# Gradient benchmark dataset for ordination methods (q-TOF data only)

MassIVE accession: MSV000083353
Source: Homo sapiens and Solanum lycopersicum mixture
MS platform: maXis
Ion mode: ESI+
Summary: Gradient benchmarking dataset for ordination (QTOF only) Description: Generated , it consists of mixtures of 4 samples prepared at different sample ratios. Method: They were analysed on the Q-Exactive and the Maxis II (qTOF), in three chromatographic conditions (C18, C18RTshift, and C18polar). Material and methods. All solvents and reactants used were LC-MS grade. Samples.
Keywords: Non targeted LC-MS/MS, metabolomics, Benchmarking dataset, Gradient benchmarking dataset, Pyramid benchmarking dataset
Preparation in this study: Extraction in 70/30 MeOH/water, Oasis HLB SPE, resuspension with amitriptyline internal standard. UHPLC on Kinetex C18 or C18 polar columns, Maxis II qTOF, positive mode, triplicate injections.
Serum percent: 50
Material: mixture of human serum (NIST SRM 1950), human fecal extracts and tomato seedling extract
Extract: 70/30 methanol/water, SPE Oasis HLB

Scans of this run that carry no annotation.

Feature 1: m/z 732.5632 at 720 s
158.0803 <9%> 159.1143 <6%> 184.0726 <32%> 201.1645 <5%> 203.1440 <6%> 203.1789 <5%> 211.1491 <6%> 215.1785 <8%> 224.1299 <6%> 229.1600 <5%>
243.2091 <5%> 252.1548 <5%> 266.1718 <5%> 292.1849 <5%> 304.1886 <10%> 318.2074 <5%> 321.2565 <16%> 322.2611 <5%> 339.2707 <28%> 340.2691 <10%>
414.2987 <100%> 415.3016 <32%>

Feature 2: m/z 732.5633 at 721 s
158.0791 <11%> 175.1477 <4%> 184.0730 <22%> 201.1610 <6%> 203.1427 <4%> 203.1790 <5%> 211.1474 <8%> 215.1787 <14%> 216.1828 <4%> 225.1642 <5%>
229.1583 <8%> 229.1975 <6%> 243.2119 <5%> 252.1599 <5%> 257.1921 <4%> 304.1886 <9%> 321.2574 <13%> 339.2669 <29%> 340.2676 <4%> 414.2991 <100%>
415.3013 <34%> 416.3010 <4%>

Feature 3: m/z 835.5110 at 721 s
95.0842 <3%> 109.1027 <8%> 123.1148 <6%> 163.1514 <5%> 165.1627 <4%> 167.1386 <3%> 184.0722 <7%> 238.2543 <5%> 239.2358 <6%> 263.2401 <6%>
313.2732 <9%> 339.2791 <10%> 340.2908 <3%> 381.3116 <3%> 398.3312 <6%> 536.2531 <4%> 573.4819 <3%> 575.4996 <100%> 576.5038 <45%> 577.5053 <8%>
656.4922 <5%> 777.5597 <4%>

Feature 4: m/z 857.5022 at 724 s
83.0865 <2%> 95.0736 <2%> 97.0963 <2%> 109.0973 <2%> 184.0706 <6%> 203.0569 <2%> 265.0101 <3%> 283.0186 <100%> 284.0227 <7%> 285.0180 <2%>
415.2214 <2%> 524.1642 <2%> 575.4329 <2%> 575.5003 <11%> 576.5064 <7%> 577.5332 <2%> 578.5198 <2%> 597.4777 <2%>

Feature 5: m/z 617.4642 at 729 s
123.0424 <9%> 125.9881 <12%> 181.0883 <9%> 193.1098 <9%> 289.9422 <16%> 292.9186 <10%> 331.9583 <20%> 335.2207 <91%> 336.2234 <10%> 337.2357 <13%>
339.2543 <65%> 340.2524 <9%> 393.9680 <30%> 413.9796 <24%> 415.9720 <16%> 455.9849 <27%> 457.9837 <10%> 475.9983 <24%> 477.9843 <44%> 540.0073 <100%>
558.0261 <47%> 615.4667 <18%>

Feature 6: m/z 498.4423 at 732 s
93.0690 <3%> 99.0789 <3%> 101.0557 <3%> 147.1179 <3%> 161.1014 <3%> 161.1382 <3%> 179.0989 <3%> 196.2037 <22%> 197.2122 <4%> 208.1472 <3%>
208.2051 <100%> 209.1776 <4%> 209.2105 <13%> 226.2154 <6%>

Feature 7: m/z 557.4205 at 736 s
193.1004 <98%> 223.1308 <81%> 249.1220 <100%> 267.1283 <79%> 555.2775 <98%> 555.4471 <79%>

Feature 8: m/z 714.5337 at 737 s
109.1025 <4%> 133.1002 <2%> 135.1136 <4%> 201.1651 <2%> 233.2238 <6%> 245.2261 <4%> 250.2519 <11%> 251.2587 <3%> 254.2497 <3%> 262.2509 <100%>
263.2548 <23%> 272.2535 <3%> 280.2650 <22%> 281.2674 <5%> 435.2669 <7%> 504.4878 <2%> 516.4765 <19%> 517.4830 <4%> 518.5021 <4%> 534.4855 <8%>
535.4946 <3%> 714.5306 <2%>

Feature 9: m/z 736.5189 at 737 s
77.0391 <27%> 95.0838 <27%> 157.1022 <23%> 184.0728 <38%> 252.2791 <31%> 264.2721 <29%> 300.2896 <45%> 318.2987 <21%> 343.2764 <23%> 536.5076 <21%>
554.5165 <100%> 555.5016 <38%> 572.5385 <25%> 611.4687 <23%> 734.5531 <24%>

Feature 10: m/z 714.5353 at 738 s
107.0820 <1%> 121.1005 <1%> 135.1160 <1%> 233.2249 <4%> 245.2255 <3%> 250.2515 <11%> 251.2553 <2%> 262.2520 <100%> 263.2550 <20%> 264.2644 <3%>
272.2569 <4%> 280.2625 <11%> 281.2657 <2%> 504.4792 <3%> 505.4800 <2%> 516.4752 <11%> 517.4771 <3%> 518.4888 <5%> 534.4865 <8%> 535.4928 <2%>
696.5445 <2%> 697.5373 <2%>

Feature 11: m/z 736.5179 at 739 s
149.1350 <31%> 180.1081 <39%> 184.0765 <70%> 185.0753 <26%> 221.1053 <31%> 264.2650 <100%> 282.2764 <79%> 283.2794 <29%> 300.2922 <67%> 313.1732 <35%>
342.2820 <82%> 379.3372 <25%> 483.3056 <29%> 536.4935 <33%> 554.5110 <92%> 555.5051 <42%> 567.3305 <31%> 572.5107 <27%> 574.4797 <40%>

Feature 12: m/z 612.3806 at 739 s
98.0985 <3%> 121.0862 <4%> 125.0912 <3%> 155.1088 <4%> 157.0997 <4%> 159.1100 <4%> 181.0838 <4%> 182.0488 <100%> 183.0530 <6%> 184.0483 <4%>
184.8863 <4%> 194.0468 <19%> 196.0654 <30%> 197.0736 <3%> 250.1110 <27%> 251.1116 <6%> 502.3228 <3%> 544.3332 <26%> 545.3380 <11%> 546.3306 <5%>
556.3284 <29%> 557.3369 <23%>

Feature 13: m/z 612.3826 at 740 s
95.0827 <2%> 109.0983 <2%> 134.0444 <2%> 182.0479 <100%> 183.0490 <6%> 189.1630 <2%> 194.0500 <11%> 196.0629 <19%> 197.0662 <2%> 249.1121 <2%>
250.1130 <31%> 251.1172 <4%> 335.2169 <2%> 496.3147 <3%> 514.3222 <2%> 544.3314 <29%> 545.2744 <2%> 545.3377 <11%> 546.3318 <4%> 556.3308 <23%>
557.3311 <11%> 558.3436 <2%>

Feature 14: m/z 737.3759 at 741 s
193.0838 <3%> 286.0231 <23%> 287.0313 <6%> 288.0245 <8%> 315.0527 <3%> 318.0492 <17%> 319.0556 <5%> 320.0487 <10%> 320.2563 <3%> 342.2769 <100%>
343.2817 <25%> 344.2878 <5%> 346.0841 <11%> 347.0839 <4%> 349.0852 <4%> 482.3053 <4%> 705.3680 <24%> 706.3692 <15%> 707.3591 <9%> 708.3782 <4%>
719.5149 <3%> 735.5112 <5%>

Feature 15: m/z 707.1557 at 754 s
131.0818 <30%> 184.0724 <100%> 223.0623 <41%> 225.0456 <40%> 261.2243 <56%> 301.0558 <35%> 355.0668 <54%> 356.0703 <83%> 357.0716 <67%> 358.0924 <29%>
431.0890 <38%> 495.2764 <49%> 551.3317 <54%> 595.4349 <34%> 595.4789 <88%> 596.4570 <42%> 597.4485 <30%> 597.4920 <31%> 607.4042 <32%> 663.4525 <42%>
705.4431 <40%> 705.5239 <55%>

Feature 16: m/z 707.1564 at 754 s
135.1160 <37%> 223.0654 <80%> 224.0656 <34%> 225.0606 <44%> 227.0355 <40%> 261.2175 <26%> 285.0085 <47%> 287.0050 <38%> 299.0583 <48%> 300.0609 <34%>
301.0612 <51%> 355.0701 <55%> 356.0707 <32%> 357.0681 <100%> 359.0268 <53%> 360.0269 <33%> 361.0311 <47%> 431.0831 <29%> 495.2611 <30%> 595.4685 <56%>
596.4858 <26%> 607.3945 <26%>

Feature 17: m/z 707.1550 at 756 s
167.0537 <24%> 223.0638 <50%> 224.0635 <38%> 225.0498 <29%> 266.9997 <18%> 285.0059 <43%> 286.0090 <30%> 287.0062 <41%> 299.0615 <77%> 300.0597 <36%>
301.0612 <52%> 343.0167 <18%> 355.0710 <74%> 356.0713 <69%> 357.0682 <100%> 358.0714 <33%> 359.0276 <35%> 360.0265 <34%> 361.0246 <40%> 374.0921 <16%>
431.0846 <16%> 607.3943 <19%>

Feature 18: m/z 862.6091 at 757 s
252.2675 <10%> 253.2751 <3%> 256.2625 <3%> 264.2119 <2%> 264.2673 <100%> 265.2708 <19%> 280.2580 <2%> 282.2791 <19%> 283.0232 <2%> 283.2788 <2%>
284.0204 <2%> 341.3035 <5%> 422.3309 <3%> 490.4810 <2%> 502.4972 <8%> 503.4966 <2%> 505.5179 <1%> 520.5062 <35%> 521.5151 <14%> 522.5157 <3%>
844.6066 <4%> 845.6071 <2%>

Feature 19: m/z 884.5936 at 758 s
147.1249 <3%> 151.0751 <2%> 189.1574 <5%> 191.1365 <3%> 236.0870 <2%> 247.1635 <3%> 323.2816 <5%> 339.2632 <5%> 341.2837 <10%> 357.2779 <18%>
358.2791 <4%> 461.2666 <4%> 492.3018 <4%> 494.2440 <6%> 494.3246 <100%> 495.3309 <22%> 496.3422 <3%> 850.6073 <4%>

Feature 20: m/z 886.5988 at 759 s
136.0310 <2%> 154.0462 <2%> 163.1518 <1%> 215.1788 <2%> 217.1962 <1%> 305.9800 <2%> 318.1729 <2%> 323.2724 <4%> 341.2323 <2%> 341.2833 <13%>
342.2833 <3%> 344.1873 <1%> 357.2797 <17%> 358.2832 <2%> 492.3062 <2%> 494.3261 <100%> 495.2772 <2%> 495.3302 <25%> 496.3291 <5%> 850.5989 <3%>
851.6054 <2%> 884.6075 <76%>

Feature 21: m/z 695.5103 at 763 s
109.1022 <6%> 155.0157 <6%> 163.0850 <6%> 195.1005 <6%> 201.1683 <7%> 309.2522 <7%> 323.2563 <7%> 335.2544 <6%> 395.2489 <5%> 552.5248 <8%>
553.5408 <6%> 653.4134 <7%> 695.5178 <100%>

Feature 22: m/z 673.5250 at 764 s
119.0825 <5%> 145.0988 <7%> 149.1301 <7%> 163.1458 <4%> 184.0730 <9%> 199.1474 <5%> 213.1629 <4%> 215.1776 <6%> 227.1422 <9%> 245.1539 <19%>
247.1703 <4%> 247.2398 <4%> 259.1674 <4%> 273.1856 <4%> 309.2557 <46%> 310.2584 <9%> 319.2420 <5%> 337.2524 <39%> 338.2536 <9%> 355.2625 <100%>
356.2659 <28%> 357.2746 <10%>

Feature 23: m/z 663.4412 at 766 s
123.0778 <8%> 179.0632 <11%> 201.1626 <6%> 205.1176 <7%> 219.0675 <6%> 256.2163 <5%> 261.1821 <5%> 284.8119 <8%> 357.2726 <7%> 383.1375 <20%>
439.1979 <28%> 495.2661 <100%> 496.2746 <31%> 551.2786 <7%> 551.3268 <70%> 552.3398 <20%> 607.3462 <7%> 607.3963 <34%> 608.3951 <7%> 609.4024 <6%>
622.0272 <10%>

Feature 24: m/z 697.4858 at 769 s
83.0783 <4%> 121.0973 <4%> 123.0814 <4%> 184.0720 <13%> 190.9053 <5%> 219.2074 <5%> 250.2522 <8%> 251.2698 <4%> 257.2684 <6%> 262.2519 <100%>
263.2549 <15%> 280.2661 <12%> 319.2331 <5%> 401.2645 <65%> 402.2779 <8%> 417.2648 <4%> 418.2568 <4%> 500.4738 <4%> 518.4868 <5%> 547.2968 <4%>
695.4581 <5%> 695.5125 <20%>

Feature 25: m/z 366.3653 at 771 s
102.0894 <12%> 111.0801 <5%> 197.0767 <5%> 284.2943 <100%> 285.2957 <13%>

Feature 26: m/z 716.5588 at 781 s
95.0505 <4%> 120.9383 <4%> 153.0483 <10%> 184.0724 <4%> 252.2696 <30%> 254.2384 <5%> 264.2674 <100%> 265.2706 <18%> 272.2519 <5%> 282.2770 <17%>
284.8118 <4%> 305.1660 <9%> 307.1920 <4%> 311.2675 <4%> 506.4777 <8%> 518.4930 <14%> 519.4995 <9%> 536.5002 <17%> 597.4849 <6%> 659.5425 <4%>
698.5443 <4%> 713.5179 <5%>

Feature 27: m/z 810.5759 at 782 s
97.0638 <6%> 107.0891 <7%> 121.0983 <9%> 125.0916 <8%> 161.1278 <7%> 173.1343 <7%> 174.1364 <7%> 184.0736 <95%> 185.0743 <7%> 193.0842 <8%>
203.1428 <7%> 215.1759 <8%> 217.1599 <6%> 236.0951 <11%> 295.2370 <7%> 321.2567 <14%> 339.2648 <28%> 340.2689 <10%> 358.1985 <7%> 492.3132 <100%>
493.3157 <52%> 494.3222 <6%>

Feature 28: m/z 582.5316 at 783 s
109.0932 <5%> 223.1009 <8%> 252.2678 <28%> 264.2667 <100%> 265.2689 <23%> 282.2795 <22%> 310.3081 <6%> 324.1185 <6%> 515.3299 <5%> 558.0192 <12%>

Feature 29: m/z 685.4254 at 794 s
105.0668 <5%> 123.0805 <5%> 147.1138 <5%> 184.8761 <6%> 195.0011 <5%> 219.0991 <5%> 263.2423 <7%> 286.0306 <5%> 485.3602 <5%> 574.4872 <6%>
575.4875 <12%> 685.4329 <100%>

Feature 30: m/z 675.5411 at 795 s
109.0999 <5%> 135.1182 <8%> 149.1327 <7%> 161.1302 <7%> 163.1462 <8%> 177.1609 <5%> 193.1239 <4%> 207.1382 <6%> 215.1780 <9%> 221.1518 <4%>
229.1969 <5%> 247.1690 <8%> 247.2398 <7%> 261.1839 <9%> 265.2521 <11%> 275.1982 <8%> 283.2614 <6%> 311.2761 <4%> 321.2611 <7%> 339.2659 <10%>
357.2782 <100%> 358.2791 <30%>

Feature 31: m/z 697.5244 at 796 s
121.0990 <21%> 148.1124 <16%> 175.9765 <14%> 177.1265 <16%> 184.0698 <47%> 197.0726 <20%> 199.1445 <27%> 201.1568 <24%> 205.1560 <16%> 215.1765 <19%>
243.1697 <20%> 263.2373 <16%> 264.2714 <26%> 321.2598 <35%> 323.2567 <52%> 325.1612 <15%> 339.2674 <38%> 401.2639 <63%> 414.2998 <100%> 415.2952 <30%>
416.3163 <23%> 694.5067 <14%>

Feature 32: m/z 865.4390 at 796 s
173.0960 <3%> 323.2537 <6%> 697.4583 <5%> 697.5353 <100%> 698.5383 <42%> 699.5388 <14%>

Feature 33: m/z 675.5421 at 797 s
135.1160 <7%> 147.1165 <5%> 149.1307 <5%> 161.1314 <5%> 163.1470 <5%> 175.1476 <4%> 195.1359 <5%> 201.1629 <5%> 215.1796 <8%> 221.1526 <6%>
243.2111 <4%> 247.1689 <8%> 247.2424 <5%> 261.1846 <8%> 265.2518 <7%> 275.2000 <6%> 283.2622 <6%> 311.2725 <6%> 321.2563 <8%> 339.2675 <12%>
357.2780 <100%> 358.2817 <22%>

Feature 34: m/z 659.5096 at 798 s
123.0386 <4%> 147.1102 <4%> 215.1738 <7%> 247.2350 <5%> 248.1756 <5%> 323.2512 <9%> 357.2785 <22%> 358.2852 <5%> 359.2548 <100%> 360.2564 <27%>
439.1938 <10%> 495.2622 <18%> 551.3234 <12%> 599.4957 <4%> 607.3867 <8%> 657.5038 <5%> 657.5467 <5%> 659.5184 <71%>

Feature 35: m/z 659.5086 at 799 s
90.9751 <4%> 96.0882 <5%> 109.1010 <6%> 125.1021 <5%> 131.0834 <4%> 153.0909 <7%> 195.1365 <10%> 201.1639 <5%> 221.1552 <5%> 261.1729 <5%>
271.1490 <4%> 283.2641 <8%> 323.2543 <16%> 357.2765 <27%> 359.2538 <100%> 360.2584 <14%> 361.2574 <4%> 383.1348 <4%> 439.1950 <10%> 495.2549 <24%>
551.3187 <13%> 657.5251 <4%>

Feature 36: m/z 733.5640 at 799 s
99.0790 <7%> 121.0993 <7%> 149.1304 <14%> 163.1441 <15%> 175.1506 <10%> 177.1590 <8%> 184.0667 <23%> 189.1607 <8%> 195.1346 <11%> 201.1601 <10%>
202.1641 <9%> 215.1829 <17%> 221.1528 <7%> 249.1875 <8%> 263.2011 <10%> 277.2056 <7%> 321.2552 <7%> 339.2711 <8%> 341.2840 <13%> 357.2780 <100%>
358.2806 <31%> 359.2949 <43%>

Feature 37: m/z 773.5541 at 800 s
93.0703 <24%> 171.9711 <23%> 184.0719 <100%> 253.0973 <21%> 313.2720 <23%> 349.2469 <24%> 358.2803 <25%> 385.3006 <20%> 415.2794 <79%> 416.2856 <27%>
771.5372 <29%>

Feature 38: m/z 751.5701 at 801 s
95.0819 <6%> 125.0197 <5%> 133.1004 <4%> 149.1341 <9%> 153.0863 <4%> 159.1165 <4%> 189.1668 <6%> 195.1346 <9%> 209.1459 <5%> 215.1810 <5%>
221.1519 <5%> 235.1674 <5%> 243.2114 <5%> 247.1712 <7%> 249.1845 <8%> 313.2690 <6%> 339.2621 <9%> 347.1779 <5%> 357.2788 <100%> 358.2856 <22%>
359.2944 <18%> 360.2852 <5%>

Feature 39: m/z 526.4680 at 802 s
93.0669 <3%> 121.0620 <3%> 121.1017 <5%> 224.2384 <22%> 225.2395 <7%> 230.0871 <3%> 236.1948 <4%> 236.2362 <100%> 237.2377 <14%> 238.2425 <7%>
247.1689 <3%> 254.2186 <3%> 254.2514 <10%> 490.4667 <6%>

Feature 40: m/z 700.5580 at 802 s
93.0705 <1%> 115.0382 <2%> 184.0721 <7%> 252.2681 <12%> 253.2728 <3%> 256.2660 <3%> 264.2682 <100%> 265.2727 <18%> 266.2781 <4%> 282.2803 <10%>
283.2822 <2%> 401.2661 <7%> 491.4939 <2%> 502.4860 <3%> 503.4950 <2%> 520.4567 <2%> 520.5065 <10%> 521.5095 <4%> 682.5614 <3%> 683.5508 <2%>
697.5291 <2%> 698.5634 <1%>

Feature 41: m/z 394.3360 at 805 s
134.0929 <100%> 135.1005 <15%> 149.0146 <19%> 322.2546 <19%> 323.2546 <19%>

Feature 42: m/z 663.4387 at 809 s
108.0505 <4%> 181.0830 <3%> 211.0939 <3%> 291.1305 <4%> 307.1123 <3%> 363.1776 <4%> 383.1379 <4%> 439.2019 <35%> 440.2029 <6%> 495.1770 <4%>
495.2638 <100%> 496.2701 <38%> 497.2708 <6%> 535.2326 <3%> 551.3261 <56%> 552.3309 <21%> 553.2753 <3%> 607.2847 <3%> 607.3926 <24%> 608.3926 <13%>
609.4092 <4%> 661.5079 <6%>

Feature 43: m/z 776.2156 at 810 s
167.0530 <18%> 184.0706 <13%> 223.0630 <33%> 225.0419 <14%> 281.0510 <12%> 285.0078 <29%> 286.0130 <14%> 297.0767 <9%> 299.0607 <77%> 300.0678 <12%>
301.0593 <11%> 341.0170 <10%> 355.0689 <100%> 356.0710 <25%> 357.0695 <19%> 359.0283 <55%> 360.0309 <16%> 371.1022 <24%> 372.0962 <9%> 373.0917 <11%>
429.0859 <30%> 430.0848 <10%>

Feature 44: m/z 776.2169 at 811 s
149.0433 <7%> 167.0542 <13%> 223.0631 <39%> 224.0615 <6%> 225.0433 <16%> 281.0524 <16%> 285.0104 <29%> 297.0829 <10%> 299.0600 <52%> 300.0622 <14%>
301.0671 <10%> 355.0688 <100%> 356.0706 <33%> 357.0691 <19%> 359.0296 <45%> 360.0282 <12%> 361.0243 <7%> 371.1029 <19%> 372.1044 <8%> 429.0851 <19%>
430.0909 <10%> 445.1245 <9%>

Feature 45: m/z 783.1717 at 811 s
146.9625 <1%> 184.0722 <44%> 185.0686 <2%> 197.0857 <2%> 224.0581 <1%> 225.0605 <1%> 227.0534 <2%> 286.0049 <1%> 299.0654 <2%> 301.0600 <2%>
302.0588 <2%> 332.2665 <1%> 355.0778 <2%> 357.0689 <4%> 358.0614 <5%> 358.9997 <1%> 359.0308 <2%> 359.0602 <1%> 360.0651 <1%> 361.0199 <3%>
432.0885 <1%> 781.1890 <100%>

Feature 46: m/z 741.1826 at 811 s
147.0632 <6%> 149.0432 <20%> 167.0542 <29%> 221.0822 <6%> 225.0422 <22%> 226.0425 <6%> 239.0938 <33%> 240.0951 <8%> 266.9983 <6%> 281.0518 <19%>
285.0101 <7%> 299.0604 <100%> 300.0615 <19%> 301.0588 <13%> 341.0161 <10%> 344.9769 <16%> 355.0712 <13%> 359.0301 <42%> 360.0323 <11%> 361.0296 <8%>
415.0362 <19%> 429.0844 <9%>

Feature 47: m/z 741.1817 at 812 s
147.0637 <11%> 149.0432 <19%> 167.0538 <50%> 221.0844 <8%> 225.0433 <34%> 239.0947 <43%> 240.0961 <7%> 281.0511 <25%> 282.0529 <9%> 285.0088 <15%>
299.0618 <100%> 300.0620 <37%> 301.0606 <17%> 341.0156 <16%> 344.9757 <20%> 355.0699 <19%> 359.0283 <56%> 360.0279 <19%> 361.0265 <8%> 415.0382 <20%>
416.0315 <9%> 429.0883 <9%>

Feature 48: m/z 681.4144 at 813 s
425.1508 <10%> 439.1942 <20%> 457.1828 <13%> 479.2347 <15%> 481.2083 <51%> 482.2141 <15%> 495.2668 <28%> 513.2425 <100%> 514.2437 <23%> 535.2963 <16%>
537.2781 <51%> 538.2825 <14%> 551.3296 <17%> 569.3040 <72%> 570.3119 <31%> 591.3532 <21%> 593.3391 <11%> 607.3932 <11%> 625.3669 <36%> 626.3685 <16%>
647.4088 <12%> 681.4188 <14%>

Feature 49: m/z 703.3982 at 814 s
135.1193 <6%> 184.0705 <10%> 228.1495 <7%> 483.2230 <16%> 497.2769 <9%> 575.5066 <12%> 589.3013 <6%> 595.4748 <5%> 645.3643 <20%> 646.3876 <15%>
647.3804 <9%> 648.3545 <6%> 655.3564 <6%> 671.3834 <100%> 672.3928 <40%> 673.4114 <6%> 685.3975 <8%> 689.4042 <14%> 700.5251 <15%> 701.4388 <10%>
701.5244 <8%> 703.4066 <93%>

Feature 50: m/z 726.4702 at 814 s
184.0706 <15%> 299.0671 <8%> 439.1978 <9%> 495.2633 <20%> 496.2657 <10%> 513.2424 <19%> 514.2324 <8%> 535.2975 <10%> 537.2684 <17%> 551.3308 <14%>
552.3300 <16%> 569.3044 <46%> 570.3050 <19%> 608.3905 <12%> 625.3634 <41%> 626.3716 <12%> 647.4197 <9%> 648.4230 <9%> 681.4260 <20%> 685.4388 <100%>
686.4415 <44%> 687.4290 <9%>

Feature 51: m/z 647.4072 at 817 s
105.0700 <25%> 294.2296 <18%> 346.1611 <18%> 367.1125 <18%> 423.1682 <42%> 479.2341 <100%> 480.2293 <35%> 535.2363 <24%> 535.2986 <92%> 536.2799 <22%>
536.3071 <34%> 591.3122 <18%> 591.3583 <83%> 592.3436 <21%>

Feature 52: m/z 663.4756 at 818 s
383.1430 <8%> 421.2618 <15%> 422.2629 <6%> 435.2750 <5%> 439.2013 <43%> 440.2028 <7%> 494.4916 <7%> 495.2672 <100%> 496.2668 <27%> 497.2513 <9%>
535.2858 <13%> 551.3277 <59%> 552.3334 <18%> 553.3067 <10%> 576.4598 <11%> 577.4612 <5%> 591.3621 <22%> 592.3618 <9%> 607.3885 <27%> 608.3990 <6%>
609.3801 <7%> 647.4335 <16%>

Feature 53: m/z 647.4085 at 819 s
113.0567 <9%> 147.1154 <9%> 264.2676 <10%> 317.2461 <8%> 347.1429 <9%> 367.1230 <10%> 368.1006 <8%> 379.2972 <9%> 423.1728 <74%> 424.1730 <18%>
459.2650 <9%> 479.2354 <100%> 480.1717 <9%> 480.2411 <32%> 481.2321 <9%> 535.2972 <72%> 536.2993 <35%> 537.3110 <11%> 591.3569 <48%> 592.3587 <35%>
645.4614 <7%> 645.5079 <13%>

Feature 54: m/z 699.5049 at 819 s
140.8483 <6%> 147.0833 <6%> 149.0936 <10%> 184.0715 <8%> 190.8989 <6%> 193.0798 <6%> 239.2346 <6%> 257.2175 <5%> 277.0607 <5%> 315.2326 <5%>
365.1161 <5%> 365.1835 <5%> 401.2614 <8%> 417.1867 <5%> 417.2604 <100%> 418.2592 <33%> 419.2909 <6%> 571.4653 <9%> 641.5250 <7%> 671.3937 <8%>
697.4995 <12%> 699.5093 <60%>

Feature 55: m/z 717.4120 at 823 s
214.1353 <4%> 228.1459 <6%> 402.2899 <18%> 403.2950 <4%> 416.2980 <11%> 425.1803 <4%> 441.2124 <4%> 481.2465 <7%> 497.2766 <19%> 498.2884 <9%>
514.2481 <8%> 655.3926 <6%> 669.3328 <5%> 669.4020 <100%> 670.4058 <55%> 671.4109 <16%> 687.4163 <16%> 688.4061 <5%> 702.4000 <94%> 703.4022 <40%>
704.4171 <8%> 717.4222 <13%>

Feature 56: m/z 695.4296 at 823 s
147.0797 <7%> 415.2474 <5%> 423.1692 <14%> 453.1813 <10%> 479.2354 <42%> 480.2393 <15%> 495.2690 <5%> 509.2408 <19%> 510.2560 <5%> 527.2615 <5%>
535.2972 <100%> 536.2961 <36%> 537.3000 <9%> 565.3064 <8%> 583.3185 <7%> 591.3578 <81%> 592.3619 <27%> 593.3633 <8%> 639.3805 <4%> 647.4233 <49%>
648.4254 <30%> 649.4272 <9%>

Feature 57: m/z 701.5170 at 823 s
184.0745 <9%> 301.2486 <4%> 323.2527 <3%> 341.2412 <9%> 401.2660 <100%> 402.2667 <26%> 417.2594 <11%> 575.5013 <3%> 589.4781 <3%> 641.5099 <19%>
642.5099 <10%> 671.3937 <7%> 672.4020 <4%> 699.4147 <4%> 699.5191 <9%>

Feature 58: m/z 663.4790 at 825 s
95.0855 <3%> 128.0299 <5%> 334.2410 <5%> 363.1660 <4%> 383.1468 <12%> 421.2661 <40%> 422.2662 <11%> 439.2040 <35%> 440.2032 <11%> 495.0780 <4%>
495.2629 <100%> 496.2701 <28%> 497.2705 <6%> 551.3283 <56%> 552.3331 <22%> 553.3397 <4%> 576.4605 <24%> 577.4564 <11%> 607.3948 <23%> 608.3922 <6%>
645.4924 <8%> 646.4915 <3%>

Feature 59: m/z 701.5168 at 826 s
109.0995 <1%> 125.0194 <4%> 200.1493 <1%> 299.2337 <1%> 323.2538 <7%> 341.2445 <1%> 401.2659 <100%> 402.2706 <25%> 403.2750 <4%> 417.2594 <1%>
599.4966 <3%> 600.4991 <2%> 641.5079 <3%> 671.3624 <2%> 698.5033 <1%> 699.5042 <2%>

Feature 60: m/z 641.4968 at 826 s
106.0474 <19%> 111.1143 <6%> 121.1012 <9%> 125.1335 <5%> 145.0606 <50%> 146.0587 <6%> 149.1283 <8%> 163.0704 <6%> 219.2094 <5%> 237.2208 <100%>
238.2241 <15%> 266.2462 <50%> 267.2527 <11%> 280.2619 <6%> 282.2403 <5%> 294.2434 <32%> 295.2463 <4%> 312.2508 <21%> 313.2617 <5%> 381.2744 <27%>
382.2811 <4%> 399.2842 <10%>

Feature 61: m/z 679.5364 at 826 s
93.0697 <6%> 95.0491 <13%> 113.0580 <36%> 121.1002 <12%> 131.0846 <6%> 133.1003 <9%> 135.0786 <7%> 135.1148 <12%> 149.1311 <6%> 163.1463 <6%>
173.1300 <7%> 177.1281 <8%> 201.1648 <6%> 205.1584 <11%> 219.2088 <20%> 223.1694 <9%> 259.2396 <6%> 283.2461 <11%> 301.2528 <100%> 302.2545 <24%>
319.2615 <28%> 320.2659 <9%>

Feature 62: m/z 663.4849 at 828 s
105.0686 <4%> 301.2452 <4%> 383.1389 <16%> 421.2654 <11%> 439.2021 <39%> 440.2100 <8%> 495.2662 <100%> 496.2093 <4%> 496.2724 <34%> 497.2654 <11%>
551.3281 <72%> 552.3296 <17%> 553.3325 <8%> 558.4399 <4%> 576.4628 <22%> 577.4508 <6%> 607.3934 <24%> 608.3840 <10%> 609.3784 <6%> 645.4763 <5%>
661.5034 <4%> 663.4926 <65%>

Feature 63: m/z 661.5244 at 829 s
119.0866 <4%> 285.2606 <3%> 327.1449 <4%> 383.1395 <8%> 439.2039 <29%> 440.2011 <10%> 469.2047 <4%> 495.1869 <7%> 495.2640 <100%> 496.2670 <27%>
497.2602 <6%> 535.2856 <5%> 551.3267 <51%> 552.3198 <9%> 607.3890 <30%> 608.3989 <8%> 659.4500 <4%>
